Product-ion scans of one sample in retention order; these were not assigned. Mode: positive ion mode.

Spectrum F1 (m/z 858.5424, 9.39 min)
858.544 <100>
234.154 <22>
233.156 <21>
235.155 <12>
855.600 <12>
854.588 <10>
333.117 <7>
855.487 <6>
278.189 <6>

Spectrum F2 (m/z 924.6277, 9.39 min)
216.141 <100>
217.145 <12>
924.617 <11>
160.079 <7>
922.008 <6>
218.140 <5>
233.191 <5>
922.556 <5>
921.553 <5>
277.180 <3>

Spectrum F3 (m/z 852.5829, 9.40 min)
233.154 <100>
234.158 <19>
852.583 <18>
277.181 <16>
278.184 <5>

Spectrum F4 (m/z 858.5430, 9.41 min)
858.542 <100>
233.156 <20>
234.155 <16>
216.143 <14>
855.542 <12>
379.249 <12>
222.220 <11>
854.588 <10>
235.161 <8>

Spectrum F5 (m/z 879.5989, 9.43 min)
216.143 <100>
217.145 <17>
879.598 <12>
218.140 <5>
160.080 <4>

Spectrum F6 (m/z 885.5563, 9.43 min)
885.557 <100>
216.142 <77>
218.140 <42>
217.144 <30>
883.542 <24>
695.434 <22>
219.139 <19>
882.599 <19>
669.417 <19>
881.606 <17>
157.100 <16>
696.427 <15>
670.405 <9>

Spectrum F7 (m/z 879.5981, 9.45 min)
216.142 <100>
217.146 <14>
879.598 <10>
218.138 <8>
160.078 <4>

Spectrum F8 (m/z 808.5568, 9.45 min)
233.154 <100>
808.558 <30>
277.180 <19>
234.156 <18>
806.519 <4>
292.074 <4>
175.113 <3>
278.186 <3>
235.159 <3>

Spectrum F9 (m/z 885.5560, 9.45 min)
885.562 <100>
217.146 <59>
216.141 <50>
218.137 <30>
695.437 <13>
881.617 <11>
669.412 <11>
277.223 <9>
311.200 <9>
161.131 <9>
881.539 <8>

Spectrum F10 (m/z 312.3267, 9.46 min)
312.327 <100>
310.315 <19>

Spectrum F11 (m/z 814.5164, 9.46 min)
814.518 <100>
234.158 <11>
811.543 <10>
811.480 <9>
233.151 <9>
235.159 <8>
255.158 <7>
810.550 <6>
812.539 <6>
812.369 <5>

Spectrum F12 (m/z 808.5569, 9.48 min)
233.154 <100>
808.559 <37>
234.156 <25>
277.179 <19>
278.183 <14>
806.543 <3>

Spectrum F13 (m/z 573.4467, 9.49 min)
573.449 <100>
558.419 <21>
236.238 <21>
250.257 <20>
272.258 <19>
318.209 <15>
555.493 <10>
135.114 <9>
553.505 <9>
554.477 <8>
554.420 <6>

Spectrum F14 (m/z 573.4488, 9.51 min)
573.449 <100>
272.260 <37>
554.480 <23>
555.479 <11>
558.422 <11>
236.235 <10>
189.112 <8>
559.421 <8>
273.266 <8>
250.251 <7>
571.417 <7>
299.199 <7>
265.215 <7>
443.360 <7>

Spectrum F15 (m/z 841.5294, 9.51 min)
841.532 <100>
216.141 <59>
217.146 <28>
218.137 <21>
651.407 <21>
838.580 <18>
625.399 <17>
652.410 <17>
626.421 <13>
837.575 <11>
839.579 <11>
839.499 <9>
219.142 <9>
207.101 <7>

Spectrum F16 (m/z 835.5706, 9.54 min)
216.142 <100>
835.569 <21>
217.147 <14>
160.079 <8>
218.138 <8>
831.538 <5>
589.444 <4>
233.189 <3>
833.522 <3>

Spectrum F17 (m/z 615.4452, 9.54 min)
615.445 <100>
262.252 <10>
596.442 <8>
250.254 <8>
612.461 <8>
343.198 <8>
613.441 <7>
597.451 <6>
311.287 <5>
595.419 <5>

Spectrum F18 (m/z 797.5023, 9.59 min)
797.500 <100>
218.137 <22>
581.367 <15>
216.142 <14>
180.090 <13>
609.387 <13>
608.379 <12>
607.378 <11>
217.144 <11>
795.526 <10>
235.167 <10>
779.535 <10>
172.095 <9>
794.526 <9>

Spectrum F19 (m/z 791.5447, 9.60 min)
216.142 <100>
217.145 <18>
791.549 <15>
218.139 <7>
789.499 <4>
219.172 <4>
160.077 <4>
195.115 <3>
607.378 <3>

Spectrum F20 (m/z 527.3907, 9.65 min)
527.391 <100>
525.311 <9>
233.157 <6>

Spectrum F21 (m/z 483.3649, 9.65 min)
483.365 <100>
447.415 <9>
185.154 <5>

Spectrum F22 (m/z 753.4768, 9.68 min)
753.479 <100>
537.339 <80>
563.354 <44>
216.144 <27>
538.344 <19>
217.144 <18>
564.362 <17>
565.358 <13>
750.512 <9>
133.097 <9>
219.135 <9>
561.451 <7>
218.133 <7>
751.491 <7>

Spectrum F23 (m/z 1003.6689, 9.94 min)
610.383 <100>
1003.669 <55>
611.390 <26>
416.276 <24>
612.392 <17>
417.281 <11>
1000.687 <5>
334.228 <5>

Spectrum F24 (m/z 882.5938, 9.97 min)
495.299 <100>
413.266 <57>
496.305 <20>
473.317 <17>
259.170 <13>
882.593 <11>
414.271 <11>
497.302 <7>
493.387 <7>
362.201 <7>
835.570 <7>
260.173 <6>
249.147 <6>
301.140 <6>

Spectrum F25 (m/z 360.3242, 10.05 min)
360.324 <100>
360.235 <12>

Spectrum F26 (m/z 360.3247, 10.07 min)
360.325 <100>
360.237 <15>
359.239 <2>

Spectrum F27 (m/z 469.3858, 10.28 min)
469.385 <100>
467.333 <14>

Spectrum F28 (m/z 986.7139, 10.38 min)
323.258 <100>
986.711 <40>
324.262 <17>
277.218 <16>
233.189 <13>
165.092 <11>
251.236 <9>
149.095 <8>
153.125 <8>
133.087 <8>
279.232 <7>
325.262 <6>
169.158 <6>
177.115 <5>

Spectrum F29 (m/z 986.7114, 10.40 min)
323.260 <100>
986.708 <37>
324.262 <27>
277.217 <15>
233.189 <10>
251.232 <8>
325.252 <7>
323.146 <7>
147.081 <6>
278.221 <5>
179.105 <5>
307.267 <5>
141.128 <5>
280.228 <5>

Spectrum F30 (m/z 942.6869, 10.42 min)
323.259 <100>
942.686 <47>
324.260 <42>
233.192 <16>
277.218 <13>
149.095 <12>
183.139 <9>
278.219 <8>
251.237 <8>
325.261 <7>
169.158 <6>
165.093 <6>
307.256 <6>
279.229 <5>

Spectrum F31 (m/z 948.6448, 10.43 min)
948.646 <100>
324.263 <33>
944.685 <28>
945.702 <23>
323.257 <22>
307.262 <16>
260.109 <15>
943.683 <13>
946.706 <10>
233.187 <10>
165.092 <9>

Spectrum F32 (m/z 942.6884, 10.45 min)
323.258 <100>
942.686 <46>
324.262 <28>
233.189 <24>
277.215 <14>
165.091 <8>
191.108 <5>
940.609 <5>
325.264 <5>
939.611 <5>
662.196 <5>
147.080 <4>
133.087 <4>
121.064 <4>

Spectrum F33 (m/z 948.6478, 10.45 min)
948.648 <100>
324.261 <19>
944.699 <13>
945.690 <13>
325.266 <13>
308.272 <12>
323.262 <10>
278.218 <9>
277.219 <9>
149.084 <7>

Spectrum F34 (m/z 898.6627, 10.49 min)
323.259 <100>
898.662 <40>
324.262 <33>
277.215 <13>
233.191 <8>
165.091 <7>
155.105 <6>
149.096 <5>
169.158 <4>
261.221 <4>
177.113 <4>
307.263 <4>
251.236 <4>
548.443 <3>

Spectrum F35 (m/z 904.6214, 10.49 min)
904.622 <100>
465.390 <14>
323.259 <14>
324.264 <10>
401.292 <10>
323.145 <9>
329.269 <8>
311.257 <8>
901.679 <7>
902.579 <7>
901.564 <7>
285.240 <6>
109.101 <6>
902.625 <6>

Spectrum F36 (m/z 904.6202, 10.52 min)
904.623 <100>
323.259 <11>
900.668 <10>
465.394 <9>
901.677 <7>
324.263 <7>
219.210 <5>
466.390 <5>
325.266 <4>
331.277 <4>
329.265 <4>
337.162 <4>
902.583 <4>
461.402 <4>

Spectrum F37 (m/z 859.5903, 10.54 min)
859.592 <100>
324.262 <16>
855.642 <12>
323.259 <12>
856.641 <11>
307.259 <5>
857.654 <4>
856.535 <4>
169.159 <3>
234.198 <3>
635.419 <3>
278.228 <3>
165.089 <3>
465.393 <3>

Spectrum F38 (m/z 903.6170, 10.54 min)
903.617 <100>
323.257 <26>
324.261 <21>
900.682 <13>
899.665 <11>
219.207 <11>
311.252 <10>
277.216 <10>
465.391 <9>
325.259 <8>
233.191 <7>
846.558 <7>
901.537 <7>
901.669 <6>

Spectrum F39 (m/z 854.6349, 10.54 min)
323.259 <100>
854.635 <54>
324.261 <27>
233.190 <20>
141.127 <8>
277.219 <7>
325.263 <6>
183.137 <5>
307.262 <5>
261.220 <5>
191.104 <5>
133.082 <4>
165.093 <4>
367.283 <4>

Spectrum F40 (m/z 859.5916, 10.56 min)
859.591 <100>
323.259 <20>
324.266 <12>
855.637 <8>
121.062 <6>
856.643 <6>
857.648 <4>
307.257 <4>
466.405 <4>
123.120 <4>
149.138 <3>
277.215 <3>
696.611 <3>
134.094 <3>

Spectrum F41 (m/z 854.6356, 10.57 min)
323.258 <100>
854.633 <62>
324.261 <22>
233.189 <12>
277.217 <8>
153.125 <8>
307.266 <5>
135.121 <5>
279.232 <4>
149.096 <4>
165.096 <4>
308.269 <4>
278.219 <4>
177.115 <4>

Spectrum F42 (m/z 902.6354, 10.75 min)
173.133 <100>
327.232 <50>
902.638 <48>
323.259 <17>
328.234 <13>
255.208 <13>
174.135 <12>
185.132 <11>
277.216 <11>
131.087 <7>
899.668 <6>
256.216 <5>
900.668 <5>
133.082 <4>

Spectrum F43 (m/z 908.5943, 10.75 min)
908.593 <100>
905.633 <16>
904.635 <12>
173.135 <11>
174.133 <9>
401.287 <8>
327.226 <8>
99.045 <7>
185.128 <6>

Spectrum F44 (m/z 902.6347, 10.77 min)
173.132 <100>
327.232 <49>
902.630 <35>
323.256 <13>
233.192 <13>
174.137 <13>
147.082 <12>
191.107 <11>
255.210 <11>
900.576 <11>
899.667 <9>
328.242 <9>
900.657 <8>
324.260 <8>

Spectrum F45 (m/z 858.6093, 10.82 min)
173.133 <100>
858.609 <57>
327.232 <39>
174.136 <19>
185.132 <12>
165.090 <9>
323.258 <9>
255.211 <8>
277.216 <7>
278.219 <6>
324.259 <4>
854.627 <4>
326.276 <4>
225.164 <4>

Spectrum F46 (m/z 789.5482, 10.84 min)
789.551 <100>
254.216 <19>
313.277 <13>
621.445 <8>
620.439 <8>
786.569 <7>
787.489 <7>
191.132 <6>
311.255 <6>
319.221 <6>
591.490 <5>
124.087 <5>

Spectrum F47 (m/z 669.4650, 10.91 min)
669.463 <100>
667.484 <29>
666.987 <21>
185.137 <11>
666.441 <9>
667.410 <8>
371.242 <8>
173.155 <7>
272.195 <6>
155.104 <6>
429.280 <5>
586.474 <5>

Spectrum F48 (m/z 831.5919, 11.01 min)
831.592 <100>
579.347 <22>
580.351 <16>
828.647 <10>
147.080 <7>
827.633 <7>
829.528 <7>
829.629 <6>
827.555 <6>
296.268 <5>

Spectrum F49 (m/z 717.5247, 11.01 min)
717.527 <100>
491.298 <28>
492.298 <14>
715.568 <9>
493.308 <8>
715.495 <7>
714.583 <5>
402.305 <5>

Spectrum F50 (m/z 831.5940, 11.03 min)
831.596 <100>
579.353 <30>
580.357 <11>
828.642 <7>
827.657 <6>
277.217 <4>
581.355 <4>
829.539 <3>
295.263 <3>
315.181 <3>

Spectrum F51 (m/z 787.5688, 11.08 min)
787.570 <100>
535.323 <52>
536.327 <13>
784.620 <5>
213.187 <4>
537.331 <4>
785.580 <4>
190.108 <3>
277.215 <3>
296.266 <3>
277.252 <3>
113.059 <3>
221.223 <2>
124.088 <2>

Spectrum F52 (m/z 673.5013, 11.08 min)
673.501 <100>
447.272 <35>
448.276 <14>
671.538 <9>
254.098 <7>
449.277 <7>

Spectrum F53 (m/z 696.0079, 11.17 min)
447.271 <100>
295.263 <67>
173.153 <49>
115.111 <42>
117.091 <22>
693.473 <21>
166.096 <18>
693.562 <16>
133.086 <14>
172.097 <14>
367.380 <13>
296.271 <12>
350.335 <12>
429.278 <12>

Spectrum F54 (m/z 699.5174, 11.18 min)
699.518 <100>
447.272 <43>
448.277 <17>
697.541 <3>
306.280 <3>
697.484 <3>
301.217 <3>
335.142 <2>
173.160 <2>
656.396 <2>
540.540 <2>
214.157 <2>
695.533 <2>

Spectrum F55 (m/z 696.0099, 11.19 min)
447.270 <100>
295.266 <63>
173.151 <29>
296.270 <28>
696.017 <25>
113.058 <22>
277.256 <22>
692.508 <22>
485.337 <20>
448.275 <18>
259.238 <16>
694.506 <15>
677.534 <13>
115.110 <13>

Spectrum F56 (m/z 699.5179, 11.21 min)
699.519 <100>
447.273 <68>
448.276 <14>
449.275 <5>
696.515 <4>
697.486 <3>
173.154 <2>
697.009 <2>

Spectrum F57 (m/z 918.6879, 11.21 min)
255.232 <100>
918.693 <72>
256.235 <21>
915.618 <12>
277.219 <10>
254.107 <10>
233.190 <8>
299.266 <7>
916.659 <6>
133.087 <6>
278.219 <6>
147.083 <5>
259.204 <5>
685.447 <5>

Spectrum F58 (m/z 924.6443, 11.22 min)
924.642 <100>
255.231 <60>
921.672 <20>
256.237 <17>
323.255 <15>

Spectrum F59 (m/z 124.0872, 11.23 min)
124.087 <100>
122.096 <5>

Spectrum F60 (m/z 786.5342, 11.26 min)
124.087 <100>
125.085 <19>
123.092 <15>
551.328 <6>
535.321 <6>
536.327 <5>
127.087 <4>
784.576 <3>
495.270 <3>
664.463 <3>
782.604 <3>

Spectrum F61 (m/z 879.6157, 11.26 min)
879.616 <100>
255.231 <47>
256.235 <23>
876.663 <15>
877.665 <14>
876.589 <11>
875.661 <11>
233.191 <11>
257.239 <9>
165.095 <8>
216.116 <7>
214.123 <7>
797.334 <6>
798.332 <6>

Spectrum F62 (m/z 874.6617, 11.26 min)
255.232 <100>
874.661 <44>
256.236 <22>
277.215 <14>
233.188 <11>
212.118 <10>
209.111 <9>
208.103 <7>
213.113 <7>
147.085 <6>
503.248 <6>
165.092 <6>
121.066 <6>
211.205 <6>

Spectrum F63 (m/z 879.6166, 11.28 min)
879.619 <100>
255.235 <19>
876.672 <17>
256.236 <14>
875.664 <12>
277.215 <7>
215.122 <6>
217.108 <6>
216.132 <5>
799.338 <5>
121.064 <5>
877.618 <4>
213.116 <4>
218.136 <4>

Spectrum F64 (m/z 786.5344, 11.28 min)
124.088 <100>
125.083 <19>
123.091 <13>
126.079 <6>
535.325 <4>
107.060 <4>
664.453 <4>
551.336 <4>

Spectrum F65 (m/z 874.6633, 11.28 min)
255.233 <100>
874.660 <44>
256.233 <24>
233.190 <7>
209.110 <6>
208.112 <6>
214.121 <6>
121.064 <5>
150.068 <5>
797.325 <4>
217.108 <4>
212.119 <4>
777.334 <3>
165.089 <3>

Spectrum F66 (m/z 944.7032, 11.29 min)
281.249 <100>
944.711 <45>
282.250 <22>
277.220 <22>
233.190 <22>
941.619 <13>
263.239 <6>
942.633 <6>
173.137 <6>
177.114 <5>

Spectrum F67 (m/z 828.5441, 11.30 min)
166.098 <100>
124.086 <15>
167.100 <11>
255.232 <8>
165.111 <7>
125.088 <7>
164.116 <5>
163.098 <4>
825.542 <4>
826.550 <3>
168.109 <3>
169.134 <3>
148.087 <3>
828.555 <3>

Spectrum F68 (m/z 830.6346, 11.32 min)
166.098 <100>
255.231 <84>
830.636 <40>
124.088 <19>
167.101 <14>
256.234 <13>
165.111 <11>
277.218 <9>
233.190 <9>
168.114 <4>
257.238 <4>
579.352 <4>
278.215 <4>

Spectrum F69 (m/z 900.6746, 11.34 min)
281.246 <100>
900.679 <40>
282.253 <27>
233.188 <18>
277.213 <15>
451.227 <8>
235.147 <6>
211.135 <6>
685.445 <6>
121.065 <6>
278.220 <6>
351.182 <5>
283.249 <5>
325.270 <4>

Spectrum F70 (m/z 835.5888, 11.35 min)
835.588 <100>
255.232 <14>
256.236 <11>
831.632 <8>
832.640 <8>
166.096 <5>
175.097 <5>
833.570 <4>
257.240 <4>
172.076 <3>
234.190 <3>
579.353 <2>

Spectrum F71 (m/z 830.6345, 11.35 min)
255.233 <100>
166.098 <76>
830.637 <40>
256.237 <32>
165.113 <18>
124.087 <11>
167.099 <9>
277.217 <8>
165.090 <5>
278.215 <5>
257.236 <4>
147.083 <4>
828.625 <4>
233.193 <4>

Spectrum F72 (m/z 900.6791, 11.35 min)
281.248 <100>
900.673 <51>
233.189 <18>
277.219 <17>
282.251 <15>
283.253 <9>
121.068 <5>
234.192 <4>
209.113 <4>
147.080 <4>
325.276 <4>
107.086 <4>
635.417 <4>
636.418 <3>

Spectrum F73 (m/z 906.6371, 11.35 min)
906.637 <100>
281.246 <14>
903.621 <12>
282.251 <10>
142.938 <9>
257.230 <8>
902.676 <8>
654.426 <6>
904.625 <6>
901.667 <5>
904.527 <5>

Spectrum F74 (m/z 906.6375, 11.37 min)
906.637 <100>
277.218 <13>
902.613 <10>
97.107 <10>
904.579 <9>
902.699 <8>
281.246 <7>
282.249 <7>
903.625 <7>
279.219 <6>

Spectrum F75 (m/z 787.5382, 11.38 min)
255.231 <100>
124.087 <71>
125.083 <23>
256.239 <19>
123.093 <14>
535.324 <12>
233.190 <11>
311.259 <7>
230.992 <6>
495.272 <5>
147.079 <5>
664.461 <5>

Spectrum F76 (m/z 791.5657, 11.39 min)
791.566 <100>
255.234 <11>
788.604 <7>
124.088 <5>
787.611 <5>
789.564 <3>
125.085 <3>
256.236 <2>
789.485 <2>
535.323 <2>
233.192 <2>
166.097 <2>
257.230 <2>
277.221 <1>

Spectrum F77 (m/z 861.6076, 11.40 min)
861.608 <100>
282.253 <15>
281.249 <14>
857.658 <11>
858.658 <6>
859.595 <5>
277.221 <4>
825.156 <4>
859.533 <4>
283.254 <4>
707.223 <3>
284.254 <3>
859.681 <2>

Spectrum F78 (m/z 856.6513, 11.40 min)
281.248 <100>
856.653 <41>
282.253 <14>
233.190 <11>
147.079 <9>
165.093 <4>
147.118 <4>
95.084 <3>
277.217 <3>
190.106 <3>
579.357 <3>

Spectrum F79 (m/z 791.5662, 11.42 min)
791.567 <100>
255.230 <10>
124.086 <7>
787.610 <7>
256.237 <4>
125.083 <4>
788.604 <3>
257.242 <3>
148.084 <3>
126.076 <3>
789.564 <2>
535.319 <2>
789.486 <2>
142.937 <2>

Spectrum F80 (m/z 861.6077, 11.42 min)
861.607 <100>
857.659 <18>
281.249 <17>
282.251 <16>
858.656 <10>
283.254 <5>
142.940 <4>
282.292 <3>
709.239 <3>
827.172 <3>
689.247 <3>
787.191 <3>
859.627 <3>
789.183 <3>

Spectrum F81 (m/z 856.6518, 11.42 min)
281.249 <100>
856.653 <54>
282.250 <23>
233.190 <10>
165.091 <9>
283.256 <8>
209.115 <5>
277.221 <4>
151.144 <4>
190.104 <4>
671.268 <4>
121.067 <3>
159.115 <3>
234.193 <3>

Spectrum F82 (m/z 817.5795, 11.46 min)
817.580 <100>
281.247 <13>
282.249 <8>
813.632 <6>
814.640 <4>
495.291 <3>
283.254 <3>
535.325 <3>
815.494 <2>
353.262 <2>
815.618 <2>
750.517 <2>
281.295 <2>
815.558 <2>

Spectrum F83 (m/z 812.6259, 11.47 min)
281.248 <100>
812.623 <52>
282.250 <22>
233.189 <10>
277.220 <7>
313.273 <5>
121.063 <4>
278.214 <4>
237.220 <4>
466.241 <3>
107.087 <3>

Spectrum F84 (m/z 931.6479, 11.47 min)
931.647 <100>
269.247 <18>
927.698 <17>
307.264 <13>
278.225 <11>
308.266 <9>
234.186 <7>
928.703 <7>
926.699 <7>
929.682 <7>
233.193 <6>
270.256 <5>
121.068 <5>
277.218 <5>

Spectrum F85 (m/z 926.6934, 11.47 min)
307.263 <100>
926.697 <49>
308.265 <22>
233.190 <14>
277.215 <12>
309.267 <9>
352.290 <8>
645.346 <7>
924.645 <7>
278.218 <6>
351.286 <6>
166.090 <5>
923.672 <5>

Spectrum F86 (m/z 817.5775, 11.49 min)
817.577 <100>
281.246 <9>
282.248 <9>
813.629 <7>
749.516 <5>
495.286 <4>
230.991 <3>
283.252 <3>
153.098 <3>
814.619 <3>
353.266 <2>
815.613 <2>
165.093 <2>
815.559 <2>

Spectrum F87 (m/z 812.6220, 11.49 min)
281.247 <100>
812.622 <50>
282.248 <23>
277.215 <11>
278.221 <5>
233.188 <5>
147.078 <4>
810.566 <4>
541.895 <4>
152.114 <4>
245.226 <4>
121.063 <3>

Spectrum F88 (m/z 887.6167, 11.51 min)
887.619 <100>
307.264 <17>
269.246 <13>
308.264 <12>
883.668 <12>
884.663 <7>
309.268 <5>
233.197 <3>
882.668 <3>
133.100 <3>

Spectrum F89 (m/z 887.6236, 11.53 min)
887.624 <100>
269.245 <21>
883.669 <20>
307.263 <18>
308.265 <8>
884.671 <8>
133.086 <6>
233.190 <5>
885.638 <5>
147.081 <5>
885.561 <4>
882.687 <4>
309.274 <4>
885.689 <4>

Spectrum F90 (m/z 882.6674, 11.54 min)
307.264 <100>
882.667 <49>
308.267 <32>
277.216 <17>
879.613 <12>
233.189 <12>
131.070 <9>
333.276 <8>
259.210 <7>
749.525 <7>
237.185 <6>
309.272 <6>
689.386 <5>
229.188 <4>

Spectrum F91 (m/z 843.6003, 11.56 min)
843.597 <100>
269.251 <13>
840.510 <11>
839.487 <11>
147.099 <9>
841.516 <8>
270.250 <8>
840.648 <7>
307.266 <6>
309.275 <5>
234.200 <4>
841.641 <4>

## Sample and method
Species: Cyanobacteria
MS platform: maXis
Title: Cyanobacteria Plate 32 33 34
Repository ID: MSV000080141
